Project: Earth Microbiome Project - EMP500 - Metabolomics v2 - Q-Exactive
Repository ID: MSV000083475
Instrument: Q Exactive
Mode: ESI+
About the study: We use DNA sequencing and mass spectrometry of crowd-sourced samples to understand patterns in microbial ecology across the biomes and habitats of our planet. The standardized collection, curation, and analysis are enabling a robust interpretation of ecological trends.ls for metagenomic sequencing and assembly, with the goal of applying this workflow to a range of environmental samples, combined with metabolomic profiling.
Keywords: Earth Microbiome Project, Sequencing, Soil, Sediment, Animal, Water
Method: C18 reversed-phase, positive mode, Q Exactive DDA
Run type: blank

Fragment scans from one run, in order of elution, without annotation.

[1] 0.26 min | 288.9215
86.917 = 1; 90.977 = 100; 220.934 = 19

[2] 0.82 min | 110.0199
60.092 = 3; 65.062 = 2; 67.055 = 12; 67.935 = 5; 68.943 = 8; 69.934 = 3
72.937 = 8; 77.999 = 8; 87.004 = 100; 90.948 = 5; 94.028 = 4; 96.009 = 13
100.024 = 4; 105.003 = 7

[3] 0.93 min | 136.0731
55.935 = 25; 56.965 = 13; 90.948 = 13; 91.054 = 100; 103.028 = 10; 107.049 = 11

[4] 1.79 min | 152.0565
58.066 = 7; 59.073 = 10; 70.942 = 8; 107.049 = 6; 111.968 = 17; 137.118 = 6
152.057 = 100

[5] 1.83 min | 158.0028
55.935 = 13; 72.937 = 6; 78.997 = 10; 88.862 = 5; 97.007 = 36; 106.992 = 39
115.964 = 6; 125.002 = 100; 128.951 = 14; 135.945 = 11; 146.961 = 7; 148.017 = 5

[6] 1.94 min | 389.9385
60.056 = 87; 80.050 = 4; 84.081 = 2; 86.073 = 2; 110.071 = 2; 122.071 = 19
139.097 = 2; 153.091 = 2; 172.879 = 2; 229.095 = 4; 249.973 = 4; 251.972 = 6
268.998 = 4; 308.013 = 4; 309.021 = 4; 310.013 = 3; 311.020 = 7; 329.894 = 3
330.889 = 100; 331.892 = 4; 351.737 = 2; 389.937 = 15

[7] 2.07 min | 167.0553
84.960 = 100; 94.893 = 2; 102.970 = 19; 107.086 = 5; 115.964 = 3; 120.980 = 9
124.087 = 9; 139.075 = 4; 142.967 = 4; 143.997 = 8; 149.024 = 4; 149.096 = 3
157.887 = 2; 167.055 = 8

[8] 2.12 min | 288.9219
70.948 = 4; 90.977 = 100; 220.934 = 24

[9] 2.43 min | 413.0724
159.071 = 7; 302.974 = 7; 325.161 = 8; 372.817 = 7; 392.918 = 6; 413.073 = 100

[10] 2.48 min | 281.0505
57.070 = 34; 57.959 = 26; 64.978 = 35; 66.947 = 30; 73.046 = 43; 91.057 = 42
191.102 = 50; 218.189 = 33; 266.999 = 85; 281.050 = 100

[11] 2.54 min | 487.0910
60.045 = 5; 140.122 = 7; 221.221 = 10; 487.092 = 100

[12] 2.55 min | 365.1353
233.973 = 3; 365.136 = 100

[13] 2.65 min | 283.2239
57.070 = 5; 69.070 = 5; 107.143 = 5; 114.862 = 5; 116.913 = 5; 283.224 = 100

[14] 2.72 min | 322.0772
73.047 = 2; 91.057 = 2; 197.934 = 2; 227.822 = 2; 245.283 = 2; 266.999 = 5
281.050 = 12; 283.029 = 14; 286.713 = 2; 299.061 = 100; 300.063 = 10

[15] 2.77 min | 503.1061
54.073 = 4; 73.047 = 18; 91.057 = 34; 135.857 = 4; 149.045 = 24; 158.810 = 4
167.055 = 45; 168.890 = 5; 239.095 = 11; 281.051 = 13; 283.031 = 8; 299.061 = 100
300.063 = 6; 344.976 = 10; 359.028 = 8; 415.034 = 9

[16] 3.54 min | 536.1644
73.047 = 12; 91.057 = 24; 149.045 = 20; 167.055 = 45; 221.084 = 3; 223.063 = 6
225.043 = 4; 227.022 = 2; 239.094 = 9; 281.051 = 16; 282.053 = 2; 283.029 = 5
299.061 = 100; 300.062 = 10; 344.976 = 13; 345.977 = 1; 359.028 = 8; 360.031 = 1
415.035 = 8; 416.040 = 1; 503.110 = 1

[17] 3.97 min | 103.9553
60.081 = 8; 62.929 = 100

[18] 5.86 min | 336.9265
64.978 = 100; 90.977 = 3; 200.952 = 13; 213.113 = 1

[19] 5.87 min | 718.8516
64.978 = 42; 90.977 = 15; 118.858 = 6; 174.953 = 100; 199.211 = 8; 200.952 = 37
229.092 = 7; 242.940 = 22; 257.877 = 7; 310.929 = 31; 378.917 = 17; 688.702 = 7

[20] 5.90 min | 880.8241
64.978 = 47; 90.977 = 13; 158.964 = 7; 200.952 = 100; 226.952 = 9; 336.926 = 15
404.915 = 10; 765.365 = 6

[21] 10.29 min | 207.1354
78.960 = 2; 84.960 = 8; 115.964 = 100; 133.974 = 23; 143.998 = 3; 149.059 = 5
151.176 = 2; 156.991 = 3; 165.991 = 4; 184.001 = 10; 207.135 = 6

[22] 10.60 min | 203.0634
63.932 = 3; 80.014 = 4; 108.953 = 4; 111.968 = 29; 129.979 = 11; 131.134 = 4
138.967 = 4; 146.974 = 4; 203.063 = 100

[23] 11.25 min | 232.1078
54.904 = 4; 61.992 = 7; 83.060 = 23; 110.071 = 100; 148.086 = 7; 150.066 = 52
232.106 = 62

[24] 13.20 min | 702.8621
51.896 = 4; 84.038 = 5; 90.977 = 52; 94.045 = 5; 158.964 = 59; 226.951 = 100
294.938 = 7; 358.276 = 6; 362.926 = 9; 460.127 = 7; 629.210 = 7; 663.859 = 6

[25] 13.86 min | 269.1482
64.978 = 12; 146.069 = 8; 228.121 = 14; 269.149 = 100

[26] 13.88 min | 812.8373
63.985 = 4; 64.978 = 38; 65.985 = 4; 90.977 = 11; 135.824 = 5; 158.964 = 8
200.952 = 100; 226.951 = 8; 259.267 = 5; 336.927 = 26; 568.633 = 6; 749.198 = 7

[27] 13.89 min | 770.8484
90.977 = 52; 91.870 = 5; 120.099 = 3; 158.964 = 60; 191.803 = 3; 200.150 = 3
210.998 = 3; 226.951 = 100; 246.855 = 3; 271.972 = 3; 362.926 = 10; 448.457 = 4
582.055 = 4; 663.654 = 4

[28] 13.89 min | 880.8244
64.978 = 44; 90.977 = 14; 160.824 = 6; 200.952 = 100; 336.924 = 27; 427.423 = 6
